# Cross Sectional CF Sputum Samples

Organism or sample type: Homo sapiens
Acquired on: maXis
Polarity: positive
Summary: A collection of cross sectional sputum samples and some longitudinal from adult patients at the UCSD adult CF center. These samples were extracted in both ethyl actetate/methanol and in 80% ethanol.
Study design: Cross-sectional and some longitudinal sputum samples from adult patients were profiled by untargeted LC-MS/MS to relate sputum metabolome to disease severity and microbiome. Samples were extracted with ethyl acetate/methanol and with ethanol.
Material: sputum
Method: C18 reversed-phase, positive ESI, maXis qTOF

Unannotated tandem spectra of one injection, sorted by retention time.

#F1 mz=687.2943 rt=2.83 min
<pre>
	[136.0462,100%]
	[137.0532,18%]
	[230.0536,15%]
	[231.0422,19%]
	[248.0744,39%]
	[249.1430,39%]
	[251.0831,26%]
	[251.1425,19%]
	[277.1401,52%]
	[278.1417,26%]
	[279.0787,28%]
	[393.1270,15%]
	[394.1221,14%]
	[395.1869,23%]
	[398.1961,12%]
	[411.1428,33%]
	[440.2094,13%]
	[687.3013,18%]
</pre>

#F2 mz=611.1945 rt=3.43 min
<pre>
	[87.0184,14%]
	[99.0091,16%]
	[111.0129,17%]
	[136.0430,26%]
	[147.0476,15%]
	[179.0148,14%]
	[195.0046,16%]
	[219.0143,17%]
	[228.1547,14%]
	[237.1181,15%]
	[263.0352,14%]
	[303.0715,100%]
	[304.0743,21%]
	[337.0937,23%]
	[373.1773,16%]
	[383.2485,14%]
	[430.8202,17%]
	[477.2092,15%]
</pre>

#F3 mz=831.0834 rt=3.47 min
<pre>
	[67.0977,8%]
	[189.1010,8%]
	[213.1252,9%]
	[240.1524,8%]
	[286.1596,100%]
	[286.2259,7%]
	[287.1632,13%]
	[302.1339,15%]
	[323.1585,10%]
	[341.1758,8%]
	[420.2157,10%]
	[448.2154,7%]
	[472.2117,21%]
	[535.2846,7%]
	[584.2909,9%]
	[586.3205,11%]
	[729.3904,8%]
	[730.4330,10%]
</pre>

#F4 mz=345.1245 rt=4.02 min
<pre>
	[104.9996,9%]
	[111.0318,6%]
	[159.0668,7%]
	[165.0443,39%]
	[166.0522,46%]
	[167.0569,16%]
	[169.0383,8%]
	[169.1521,6%]
	[183.0609,7%]
	[193.0486,7%]
	[201.0237,100%]
	[202.0296,15%]
	[203.0205,22%]
	[203.0818,7%]
	[233.0578,7%]
	[265.1183,7%]
	[311.0996,6%]
	[343.1049,9%]
</pre>

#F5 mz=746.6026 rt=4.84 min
<pre>
	[101.0377,9%]
	[104.0724,9%]
	[121.0522,8%]
	[165.1369,9%]
	[183.8647,9%]
	[184.0502,100%]
	[185.0549,19%]
	[186.0509,9%]
	[205.9705,9%]
	[223.8626,9%]
	[225.1107,9%]
	[353.1603,10%]
	[437.1766,15%]
	[438.1835,14%]
	[544.0947,9%]
	[606.5597,14%]
	[632.6658,9%]
	[709.9550,9%]
</pre>

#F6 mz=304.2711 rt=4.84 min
<pre>
	[88.0374,43%]
	[89.0403,12%]
	[90.0159,6%]
	[118.0587,11%]
	[122.0530,8%]
	[127.0067,7%]
	[174.9942,9%]
	[207.0994,7%]
	[217.0499,7%]
	[225.2184,7%]
	[254.0714,8%]
	[256.1574,7%]
	[256.2472,100%]
	[257.1480,9%]
	[257.2459,22%]
	[260.2401,7%]
	[286.2576,7%]
	[304.2689,40%]
</pre>

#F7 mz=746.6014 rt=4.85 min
<pre>
	[102.0216,7%]
	[110.0337,7%]
	[115.0530,8%]
	[129.0406,7%]
	[136.0449,17%]
	[157.0895,7%]
	[184.0496,100%]
	[189.0639,8%]
	[221.1050,7%]
	[379.1848,7%]
	[397.2250,7%]
	[422.8731,7%]
	[437.1767,12%]
	[561.3641,6%]
	[596.1671,7%]
	[662.0563,7%]
	[679.4527,7%]
	[746.5984,8%]
</pre>

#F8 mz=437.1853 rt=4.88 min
<pre>
	[91.0130,16%]
	[105.0119,17%]
	[141.0462,16%]
	[148.0501,12%]
	[152.9700,11%]
	[234.9283,14%]
	[238.1756,11%]
	[243.1380,17%]
	[244.2522,12%]
	[255.1656,17%]
	[255.9952,14%]
	[256.9472,13%]
	[273.0692,11%]
	[288.2757,18%]
	[292.0414,12%]
	[302.0911,11%]
	[367.0582,11%]
	[437.1866,100%]
</pre>

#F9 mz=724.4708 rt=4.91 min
<pre>
	[119.8672,13%]
	[155.0445,27%]
	[184.0456,22%]
	[186.0660,17%]
	[241.0913,14%]
	[337.0986,20%]
	[345.1394,23%]
	[355.2972,13%]
	[364.2527,20%]
	[393.2294,13%]
	[401.2528,15%]
	[408.0150,15%]
	[437.1861,100%]
	[438.1866,29%]
	[438.2873,14%]
	[451.0020,14%]
	[474.2480,14%]
	[524.3842,14%]
</pre>

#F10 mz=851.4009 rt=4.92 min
<pre>
	[157.0596,8%]
	[184.0514,8%]
	[242.1810,9%]
	[245.0576,8%]
	[288.9073,9%]
	[303.1010,8%]
	[402.9311,8%]
	[437.1833,100%]
	[437.2353,9%]
	[438.1875,53%]
	[439.1943,13%]
	[486.1755,8%]
	[519.1757,8%]
	[550.8352,7%]
	[703.0182,9%]
	[794.5081,8%]
	[801.8823,8%]
	[849.6711,8%]
</pre>

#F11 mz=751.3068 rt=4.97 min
<pre>
	[84.0062,5%]
	[109.0688,5%]
	[133.9931,5%]
	[183.9526,6%]
	[184.0503,21%]
	[184.9799,6%]
	[198.8849,5%]
	[244.0749,5%]
	[297.1733,5%]
	[337.0954,17%]
	[339.0954,5%]
	[378.0009,5%]
	[437.1852,100%]
	[438.1895,19%]
	[439.1920,6%]
	[497.7140,5%]
	[569.0626,5%]
	[571.4694,5%]
</pre>

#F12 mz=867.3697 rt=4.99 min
<pre>
	[437.1849,10%]
	[438.1926,3%]
	[453.1602,100%]
	[454.1632,28%]
	[455.1627,17%]
	[456.1657,6%]
</pre>

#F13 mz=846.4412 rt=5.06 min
<pre>
	[119.0537,12%]
	[134.8808,3%]
	[135.0503,13%]
	[146.9540,4%]
	[184.0466,5%]
	[185.1206,4%]
	[227.0869,3%]
	[281.1250,9%]
	[316.3074,3%]
	[359.1672,3%]
	[361.1857,4%]
	[415.2017,22%]
	[416.2039,12%]
	[431.0884,4%]
	[437.1864,100%]
	[784.9994,4%]
	[807.9990,5%]
	[844.3565,4%]
</pre>

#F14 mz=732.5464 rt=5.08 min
<pre>
	[104.0197,14%]
	[111.0842,14%]
	[117.0596,25%]
	[118.0691,20%]
	[146.9512,12%]
	[184.0497,100%]
	[185.0469,15%]
	[233.1542,22%]
	[247.9447,13%]
	[291.2049,14%]
	[311.2468,13%]
	[316.3034,69%]
	[317.3074,14%]
	[321.2327,13%]
	[322.2181,12%]
	[329.8604,12%]
	[437.1832,30%]
	[715.5276,13%]
</pre>

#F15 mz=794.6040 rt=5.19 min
<pre>
	[86.0565,8%]
	[124.9697,12%]
	[136.0472,8%]
	[184.0500,100%]
	[185.0520,9%]
	[255.1148,7%]
	[300.9071,8%]
	[377.3019,9%]
	[437.1852,22%]
	[437.2543,8%]
	[437.8797,8%]
	[438.1861,14%]
	[438.2372,8%]
	[605.5388,9%]
	[606.4625,8%]
	[606.5463,9%]
	[738.5333,7%]
	[794.6063,11%]
</pre>

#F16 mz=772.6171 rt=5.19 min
<pre>
	[104.0705,5%]
	[174.0172,5%]
	[183.9188,5%]
	[184.0495,100%]
	[186.0551,6%]
	[267.2495,5%]
	[338.0933,5%]
	[339.3373,5%]
	[340.2828,5%]
	[402.2171,5%]
	[415.2184,5%]
	[437.1786,9%]
	[508.3839,9%]
	[516.2402,5%]
	[567.1014,6%]
	[580.2426,6%]
	[769.5837,14%]
	[772.6208,16%]
</pre>

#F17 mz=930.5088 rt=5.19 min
<pre>
	[101.0018,16%]
	[104.0716,12%]
	[120.0502,14%]
	[202.0915,13%]
	[205.0615,13%]
	[338.2781,14%]
	[374.1921,13%]
	[437.1869,19%]
	[456.8469,12%]
	[457.2264,19%]
	[457.2624,11%]
	[458.2161,12%]
	[516.2974,100%]
	[516.3847,12%]
	[517.2996,46%]
	[666.2812,12%]
	[693.3899,13%]
	[766.2927,12%]
</pre>

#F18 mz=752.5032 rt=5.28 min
<pre>
	[84.0426,3%]
	[119.0695,3%]
	[168.0110,3%]
	[173.0636,3%]
	[179.1530,4%]
	[184.0509,9%]
	[186.0539,5%]
	[203.1525,4%]
	[337.0920,18%]
	[338.0942,6%]
	[338.2897,37%]
	[339.2874,11%]
	[424.7101,3%]
	[437.1855,100%]
	[437.2812,4%]
	[438.1889,43%]
	[439.1935,4%]
	[749.6255,5%]
</pre>

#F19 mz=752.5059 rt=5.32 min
<pre>
	[104.0725,14%]
	[146.9536,12%]
	[184.0476,18%]
	[186.0568,10%]
	[267.1939,10%]
	[337.0933,100%]
	[338.0957,13%]
	[338.2870,24%]
	[358.9372,10%]
	[435.1648,12%]
	[437.1840,84%]
	[437.2707,17%]
	[438.1867,22%]
	[439.1960,12%]
	[507.2455,12%]
	[542.3088,13%]
	[566.3152,13%]
	[714.0342,9%]
</pre>

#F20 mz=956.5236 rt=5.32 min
<pre>
	[104.0730,14%]
	[164.9505,7%]
	[289.2788,6%]
	[337.0811,8%]
	[354.7650,8%]
	[400.1899,7%]
	[483.2399,12%]
	[484.2497,8%]
	[485.2462,7%]
	[542.3153,100%]
	[543.3227,61%]
	[544.3229,9%]
	[545.3235,8%]
	[546.2485,7%]
	[635.8250,6%]
	[754.5226,7%]
	[848.5724,7%]
	[861.8035,6%]
</pre>

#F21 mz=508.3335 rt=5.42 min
<pre>
	[80.9001,13%]
	[86.0564,12%]
	[104.0790,15%]
	[107.0821,12%]
	[134.9754,13%]
	[147.0886,12%]
	[154.9887,13%]
	[184.0509,100%]
	[185.0498,14%]
	[195.0620,12%]
	[222.7426,14%]
	[233.2155,13%]
	[251.1449,17%]
	[256.0025,13%]
	[282.1847,12%]
	[290.0163,11%]
	[430.0981,14%]
	[508.3336,19%]
</pre>

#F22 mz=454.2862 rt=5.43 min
<pre>
	[80.9055,12%]
	[95.0504,12%]
	[98.0694,12%]
	[98.9502,25%]
	[109.0676,14%]
	[123.0844,11%]
	[137.0276,11%]
	[137.0649,15%]
	[154.9825,25%]
	[172.9930,17%]
	[199.0840,15%]
	[239.2167,12%]
	[267.0992,12%]
	[282.2632,70%]
	[313.2612,100%]
	[314.2607,35%]
	[332.1899,14%]
	[355.2108,11%]
</pre>

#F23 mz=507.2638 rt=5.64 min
<pre>
	[104.0720,25%]
	[176.9668,53%]
	[177.9742,10%]
	[184.0500,62%]
	[194.8262,12%]
	[194.9815,99%]
	[195.9863,11%]
	[243.2650,11%]
	[269.0239,19%]
	[313.2621,100%]
	[314.2638,33%]
	[353.2540,16%]
	[361.3747,10%]
	[415.2089,23%]
	[433.2266,23%]
	[489.2514,9%]
	[492.3295,10%]
	[507.2616,65%]
</pre>

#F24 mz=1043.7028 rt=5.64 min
<pre>
	[104.0744,13%]
	[184.0482,17%]
	[313.2619,19%]
	[357.1469,13%]
	[398.8510,19%]
	[436.3630,14%]
	[467.2690,13%]
	[485.2377,13%]
	[522.3511,100%]
	[523.2374,14%]
	[523.3464,35%]
	[544.3289,41%]
	[545.3342,26%]
	[625.4594,17%]
	[629.3155,13%]
	[649.1732,13%]
	[651.8299,14%]
	[816.6188,13%]
</pre>

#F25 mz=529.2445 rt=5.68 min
<pre>
	[93.0332,14%]
	[111.0821,14%]
	[124.9073,29%]
	[133.0741,14%]
	[134.0392,14%]
	[135.0868,13%]
	[140.1149,14%]
	[149.0703,13%]
	[198.9516,89%]
	[223.0307,13%]
	[337.0887,13%]
	[339.2813,70%]
	[340.2794,28%]
	[343.3112,12%]
	[437.1998,100%]
	[438.1989,34%]
	[439.2749,13%]
	[473.2542,15%]
</pre>

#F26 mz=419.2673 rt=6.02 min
<pre>
	[97.0599,5%]
	[98.9478,6%]
	[107.0164,6%]
	[109.0128,5%]
	[109.0677,5%]
	[122.0761,5%]
	[131.9480,5%]
	[135.8339,6%]
	[137.1092,6%]
	[155.0427,6%]
	[164.9838,5%]
	[200.0698,5%]
	[232.0665,5%]
	[288.0496,6%]
	[292.2911,4%]
	[293.1221,11%]
	[320.0737,5%]
	[419.2690,100%]
</pre>

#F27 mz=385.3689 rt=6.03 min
<pre>
	[93.0390,11%]
	[96.8836,7%]
	[111.0884,10%]
	[128.0779,8%]
	[133.0328,8%]
	[133.0695,9%]
	[136.0681,11%]
	[149.1092,7%]
	[201.1457,12%]
	[219.0492,8%]
	[261.2224,8%]
	[267.2462,7%]
	[285.1584,9%]
	[324.3120,100%]
	[325.3168,16%]
	[329.1678,8%]
	[366.3843,7%]
	[367.3515,7%]
</pre>

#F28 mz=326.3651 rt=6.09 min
<pre>
	[83.0446,12%]
	[84.0499,13%]
	[127.0245,16%]
	[128.1070,12%]
	[142.0491,12%]
	[144.0849,11%]
	[146.0006,13%]
	[170.1646,12%]
	[173.0296,9%]
	[180.1524,12%]
	[185.1827,9%]
	[186.1991,90%]
	[209.1097,12%]
	[256.0967,9%]
	[284.2826,10%]
	[310.3286,13%]
	[324.3459,12%]
	[326.3640,100%]
</pre>

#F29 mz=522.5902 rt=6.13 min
<pre>
	[104.0705,4%]
	[140.9518,4%]
	[166.0402,6%]
	[184.0500,31%]
	[256.2879,4%]
	[257.9903,4%]
	[268.2905,6%]
	[270.2649,4%]
	[271.3038,5%]
	[278.1670,4%]
	[337.0873,5%]
	[338.2650,5%]
	[341.2933,8%]
	[385.1815,4%]
	[416.3452,6%]
	[466.5345,5%]
	[502.3552,4%]
	[522.5912,100%]
</pre>

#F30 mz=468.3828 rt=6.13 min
<pre>
	[89.0242,9%]
	[104.9426,8%]
	[124.9667,9%]
	[140.0491,8%]
	[158.9941,8%]
	[177.0850,9%]
	[178.8978,8%]
	[214.2313,13%]
	[242.2645,9%]
	[255.9964,18%]
	[256.0269,8%]
	[257.9911,16%]
	[259.0035,8%]
	[259.9911,8%]
	[294.2982,46%]
	[392.2856,9%]
	[401.0179,8%]
	[466.5250,100%]
</pre>

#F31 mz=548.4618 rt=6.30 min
<pre>
	[89.0374,6%]
	[102.0595,7%]
	[132.0690,6%]
	[141.9995,6%]
	[159.0418,7%]
	[219.1544,100%]
	[219.1843,6%]
	[220.1577,7%]
	[258.0062,6%]
	[259.9866,5%]
	[270.2623,88%]
	[271.2672,32%]
	[288.2767,9%]
	[338.1078,6%]
	[365.1866,5%]
	[493.4039,6%]
	[546.3744,5%]
	[548.4604,80%]
</pre>

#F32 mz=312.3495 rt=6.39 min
<pre>
	[135.0887,15%]
	[148.0597,14%]
	[149.0290,12%]
	[170.0325,6%]
	[172.0660,10%]
	[173.1762,9%]
	[185.0854,11%]
	[189.0967,11%]
	[202.0660,9%]
	[215.0977,7%]
	[242.1129,7%]
	[268.1016,13%]
	[272.2943,10%]
	[312.3484,100%]
</pre>

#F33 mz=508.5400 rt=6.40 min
<pre>
	[85.0649,11%]
	[89.0411,9%]
	[116.0447,11%]
	[214.8324,11%]
	[245.0077,9%]
	[256.1956,8%]
	[256.2494,8%]
	[271.1866,9%]
	[271.3405,7%]
	[284.3297,10%]
	[293.8243,7%]
	[298.2505,9%]
	[316.3641,8%]
	[334.6985,8%]
	[380.1880,9%]
	[409.2486,8%]
	[437.1982,7%]
	[508.5405,100%]
</pre>

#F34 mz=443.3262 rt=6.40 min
<pre>
	[129.1241,8%]
	[136.1052,8%]
	[141.0674,9%]
	[157.8080,9%]
	[171.1162,8%]
	[185.1152,7%]
	[188.0046,9%]
	[199.1486,7%]
	[221.0192,7%]
	[223.0812,9%]
	[272.0844,7%]
	[295.0592,10%]
	[298.2934,21%]
	[311.2774,15%]
	[315.0888,7%]
	[320.1483,8%]
	[362.1650,7%]
	[443.3260,100%]
</pre>

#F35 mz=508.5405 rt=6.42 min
<pre>
	[88.0344,6%]
	[142.9060,7%]
	[159.0919,7%]
	[180.0885,7%]
	[204.0990,5%]
	[256.2449,23%]
	[284.2751,12%]
	[292.0278,6%]
	[313.2530,7%]
	[372.7206,5%]
	[381.3285,6%]
	[396.3221,6%]
	[414.9226,6%]
	[480.3717,7%]
	[505.7407,6%]
	[506.5515,7%]
	[506.5860,8%]
	[508.5374,100%]
</pre>

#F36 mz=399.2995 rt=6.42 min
<pre>
	[148.9951,7%]
	[155.0427,6%]
	[162.9191,7%]
	[178.0134,7%]
	[178.0850,6%]
	[181.9852,5%]
	[184.0455,15%]
	[205.1697,9%]
	[212.0874,5%]
	[283.2513,5%]
	[286.1194,7%]
	[310.3323,5%]
	[311.2832,5%]
	[321.0881,5%]
	[340.3504,7%]
	[356.0957,6%]
	[365.2208,6%]
	[399.2987,100%]
</pre>

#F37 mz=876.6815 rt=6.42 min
<pre>
	[86.0570,12%]
	[124.9722,7%]
	[146.9547,9%]
	[184.0504,100%]
	[185.0532,7%]
	[186.0551,6%]
	[263.9155,5%]
	[583.6138,6%]
	[603.5264,14%]
	[668.4858,6%]
	[672.6504,6%]
	[725.5601,6%]
	[792.5939,7%]
	[814.5778,6%]
	[815.5921,12%]
	[873.6612,9%]
	[874.6666,9%]
	[876.6818,20%]
</pre>

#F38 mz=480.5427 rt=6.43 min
<pre>
	[89.0205,6%]
	[102.0618,8%]
	[123.9839,8%]
	[133.9886,7%]
	[167.0383,7%]
	[215.1181,8%]
	[226.0247,7%]
	[228.2531,7%]
	[231.2282,7%]
	[235.0348,7%]
	[237.7738,7%]
	[256.2493,8%]
	[257.2520,7%]
	[284.9904,7%]
	[298.2917,9%]
	[307.1151,6%]
	[349.3602,6%]
	[480.5446,100%]
</pre>

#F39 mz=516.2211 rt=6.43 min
<pre>
	[98.0478,9%]
	[113.1010,9%]
	[122.0365,10%]
	[143.0390,11%]
	[154.9817,10%]
	[165.9300,10%]
	[258.0380,12%]
	[265.1022,9%]
	[268.2512,9%]
	[270.2973,9%]
	[277.9823,9%]
	[279.9769,13%]
	[316.3037,9%]
	[337.0885,9%]
	[341.2933,12%]
	[342.2964,10%]
	[372.3366,11%]
	[516.2191,100%]
</pre>

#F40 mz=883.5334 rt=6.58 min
<pre>
	[184.0504,27%]
	[204.0977,4%]
	[283.0033,9%]
	[339.2497,5%]
	[341.2945,4%]
	[355.4024,4%]
	[415.3362,4%]
	[521.2891,3%]
	[530.5345,4%]
	[553.2527,100%]
	[554.2548,48%]
	[554.3613,7%]
	[555.2582,15%]
	[603.5352,6%]
	[606.5413,4%]
	[627.5318,4%]
	[817.6428,4%]
	[881.7169,4%]
</pre>

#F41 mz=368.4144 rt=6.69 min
<pre>
	[79.0134,10%]
	[95.0466,20%]
	[107.0535,13%]
	[114.0569,9%]
	[115.0317,9%]
	[119.0566,16%]
	[145.0711,11%]
	[146.0825,10%]
	[147.0960,10%]
	[149.0558,14%]
	[155.0279,12%]
	[175.1284,9%]
	[199.1263,10%]
	[247.2255,10%]
	[254.0173,10%]
	[256.2084,13%]
	[324.3109,15%]
	[368.4167,100%]
</pre>

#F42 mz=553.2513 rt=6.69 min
<pre>
	[121.0436,14%]
	[165.1397,17%]
	[192.9576,16%]
	[225.0233,14%]
	[241.0901,16%]
	[266.2741,26%]
	[296.2376,17%]
	[337.0998,17%]
	[355.0529,16%]
	[356.0509,24%]
	[361.0122,14%]
	[419.1728,15%]
	[463.2129,15%]
	[508.5479,15%]
	[550.1730,19%]
	[550.6226,100%]
	[551.6245,75%]
	[553.2556,65%]
</pre>

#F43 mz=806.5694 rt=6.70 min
<pre>
	[146.9537,17%]
	[184.0496,100%]
	[185.0510,4%]
	[186.0986,3%]
	[337.2639,4%]
	[361.2689,3%]
	[389.2970,4%]
	[601.5126,4%]
	[621.4877,3%]
	[623.4993,8%]
	[624.4949,7%]
	[625.5077,10%]
	[745.4624,3%]
	[749.5013,5%]
	[750.5022,4%]
	[803.6675,4%]
	[804.5358,3%]
	[806.5646,14%]
</pre>

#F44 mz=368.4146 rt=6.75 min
<pre>
	[83.0611,12%]
	[91.0187,12%]
	[107.0494,20%]
	[107.0720,12%]
	[109.0666,13%]
	[142.0564,13%]
	[161.1072,18%]
	[163.1248,12%]
	[200.1545,12%]
	[201.1402,13%]
	[283.2649,13%]
	[298.1478,15%]
	[299.0444,13%]
	[308.2801,12%]
	[324.3071,12%]
	[329.8320,15%]
	[352.3917,12%]
	[368.4142,100%]
</pre>

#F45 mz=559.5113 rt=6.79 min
<pre>
	[91.0205,12%]
	[124.0529,10%]
	[161.1071,11%]
	[209.0840,13%]
	[214.1947,8%]
	[223.1881,9%]
	[239.1479,13%]
	[253.0391,9%]
	[308.2834,9%]
	[358.0605,9%]
	[377.1937,10%]
	[380.7115,10%]
	[398.1606,9%]
	[433.2831,9%]
	[503.4250,9%]
	[557.4051,12%]
	[557.6069,10%]
	[559.5151,100%]
</pre>

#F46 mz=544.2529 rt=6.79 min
<pre>
	[88.0400,15%]
	[109.0315,11%]
	[141.0037,9%]
	[183.1511,11%]
	[202.9940,13%]
	[223.1168,8%]
	[244.0999,9%]
	[249.2394,10%]
	[278.9777,11%]
	[283.2547,9%]
	[305.1208,10%]
	[312.2861,10%]
	[376.3602,10%]
	[434.2851,9%]
	[462.3659,9%]
	[469.6657,10%]
	[501.4199,9%]
	[544.2519,100%]
</pre>

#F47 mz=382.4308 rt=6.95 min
<pre>
	[80.0189,5%]
	[93.0275,6%]
	[109.0648,10%]
	[128.0734,6%]
	[153.9702,6%]
	[172.0900,6%]
	[186.1979,5%]
	[200.1376,5%]
	[207.1996,5%]
	[209.0583,5%]
	[212.2150,5%]
	[242.2735,10%]
	[257.1194,5%]
	[287.2505,6%]
	[324.3095,4%]
	[337.0634,4%]
	[350.1189,4%]
	[382.4302,100%]
</pre>

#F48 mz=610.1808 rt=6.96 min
<pre>
	[221.0623,26%]
	[223.0427,15%]
	[225.0276,16%]
	[227.1800,15%]
	[239.0766,29%]
	[268.2831,31%]
	[271.1017,19%]
	[281.0375,15%]
	[282.3003,16%]
	[284.9934,30%]
	[299.0496,40%]
	[301.0443,24%]
	[326.9499,22%]
	[344.9653,17%]
	[346.9604,20%]
	[355.0559,100%]
	[356.0562,35%]
	[357.0553,19%]
</pre>

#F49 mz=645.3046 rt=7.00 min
<pre>
	[97.0285,9%]
	[185.1017,8%]
	[205.0814,9%]
	[264.2518,12%]
	[265.0795,7%]
	[287.2192,8%]
	[293.1044,8%]
	[353.1756,14%]
	[415.2507,8%]
	[457.0466,10%]
	[484.7344,8%]
	[580.3958,8%]
	[586.5422,7%]
	[589.4730,8%]
	[643.2899,37%]
	[643.5228,9%]
	[643.6037,8%]
	[645.3027,100%]
</pre>

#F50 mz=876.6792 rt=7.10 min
<pre>
	[86.0583,7%]
	[135.0772,7%]
	[167.0229,7%]
	[184.0505,100%]
	[185.0542,9%]
	[311.3243,7%]
	[604.5253,9%]
	[728.5082,8%]
	[746.4689,9%]
	[759.5247,10%]
	[808.5753,8%]
	[814.5756,8%]
	[816.5977,11%]
	[819.6156,8%]
	[872.6284,9%]
	[872.6475,9%]
	[873.6384,9%]
	[874.6661,9%]
</pre>

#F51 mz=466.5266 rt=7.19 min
<pre>
	[89.0223,3%]
	[97.0285,3%]
	[127.0398,3%]
	[141.1500,3%]
	[180.9994,3%]
	[214.2332,5%]
	[215.2346,4%]
	[234.8427,3%]
	[242.2656,5%]
	[243.2411,3%]
	[254.1344,3%]
	[256.2527,3%]
	[294.2980,3%]
	[364.1538,3%]
	[377.7072,3%]
	[433.0719,3%]
	[464.4755,4%]
	[466.5257,100%]
</pre>

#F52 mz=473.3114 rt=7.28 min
<pre>
	[249.0503,35%]
	[251.0318,4%]
	[305.1168,68%]
	[306.1193,10%]
	[361.1809,100%]
	[362.1823,22%]
	[417.2467,9%]
	[418.2438,3%]
	[473.3146,5%]
</pre>

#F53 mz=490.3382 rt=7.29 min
<pre>
	[249.0509,8%]
	[250.0524,4%]
	[305.1165,31%]
	[306.1207,6%]
	[361.1827,100%]
	[362.1852,19%]
	[363.1889,3%]
	[417.2462,31%]
	[418.2507,12%]
	[473.3076,12%]
	[474.3118,6%]
</pre>

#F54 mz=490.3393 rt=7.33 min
<pre>
	[95.0486,11%]
	[117.8707,10%]
	[148.0817,10%]
	[242.2719,15%]
	[270.2612,11%]
	[271.0462,10%]
	[305.1093,24%]
	[306.1274,10%]
	[361.1832,100%]
	[362.1843,29%]
	[362.2525,12%]
	[363.1574,11%]
	[406.3706,13%]
	[419.2529,17%]
	[426.8153,12%]
	[463.8381,11%]
	[473.3176,11%]
	[474.3149,12%]
</pre>

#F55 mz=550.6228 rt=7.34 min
<pre>
	[99.0805,5%]
	[101.0579,5%]
	[102.0518,5%]
	[106.0525,7%]
	[123.0868,5%]
	[131.0488,7%]
	[197.0613,5%]
	[270.2648,14%]
	[270.3007,6%]
	[288.3131,5%]
	[307.2486,19%]
	[322.3008,5%]
	[325.2771,5%]
	[508.5413,7%]
	[534.5557,5%]
	[541.4189,5%]
	[548.5172,6%]
	[550.6237,100%]
</pre>

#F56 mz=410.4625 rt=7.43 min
<pre>
	[70.9141,5%]
	[109.0667,6%]
	[184.1752,5%]
	[184.8666,9%]
	[185.0558,5%]
	[186.1979,6%]
	[214.2314,9%]
	[241.2536,5%]
	[242.2276,5%]
	[242.2635,12%]
	[247.1255,4%]
	[269.8593,4%]
	[270.1108,5%]
	[278.3444,4%]
	[298.2988,6%]
	[350.1933,6%]
	[353.3477,7%]
	[410.4632,100%]
</pre>

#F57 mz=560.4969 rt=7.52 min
<pre>
	[112.0398,12%]
	[140.1125,13%]
	[158.9338,10%]
	[209.1068,17%]
	[226.9370,14%]
	[227.9475,11%]
	[247.0595,9%]
	[270.2966,9%]
	[309.8384,12%]
	[336.9132,9%]
	[366.3878,16%]
	[383.3029,11%]
	[385.1422,9%]
	[386.1181,11%]
	[396.2466,10%]
	[457.2544,11%]
	[549.5989,9%]
	[560.5006,100%]
</pre>

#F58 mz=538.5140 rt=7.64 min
<pre>
	[119.9759,6%]
	[144.0609,6%]
	[223.0481,6%]
	[244.2486,7%]
	[252.2498,28%]
	[253.2591,6%]
	[256.2429,6%]
	[262.2350,7%]
	[263.0954,7%]
	[264.2517,100%]
	[265.2538,24%]
	[266.2586,6%]
	[281.2737,14%]
	[282.2637,24%]
	[283.2616,18%]
	[299.0540,6%]
	[536.5743,9%]
	[536.6050,12%]
</pre>

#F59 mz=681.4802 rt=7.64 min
<pre>
	[141.0388,13%]
	[184.0494,11%]
	[185.0524,13%]
	[216.9060,13%]
	[439.1886,14%]
	[495.2558,92%]
	[495.3141,19%]
	[496.2569,32%]
	[497.2633,21%]
	[551.3208,100%]
	[552.3273,30%]
	[552.4683,13%]
	[607.3871,71%]
	[608.3865,25%]
	[609.3807,21%]
	[663.4487,52%]
	[664.4589,15%]
	[665.4583,11%]
</pre>

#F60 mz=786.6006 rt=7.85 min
<pre>
	[97.0638,5%]
	[120.0327,5%]
	[158.0329,7%]
	[184.0495,100%]
	[185.0541,14%]
	[187.0572,5%]
	[265.2317,7%]
	[269.0693,6%]
	[280.2447,6%]
	[343.1529,6%]
	[440.2672,6%]
	[504.3355,6%]
	[564.3259,6%]
	[604.5262,11%]
	[605.5408,6%]
	[612.7548,5%]
	[616.8311,5%]
	[622.7056,6%]
</pre>
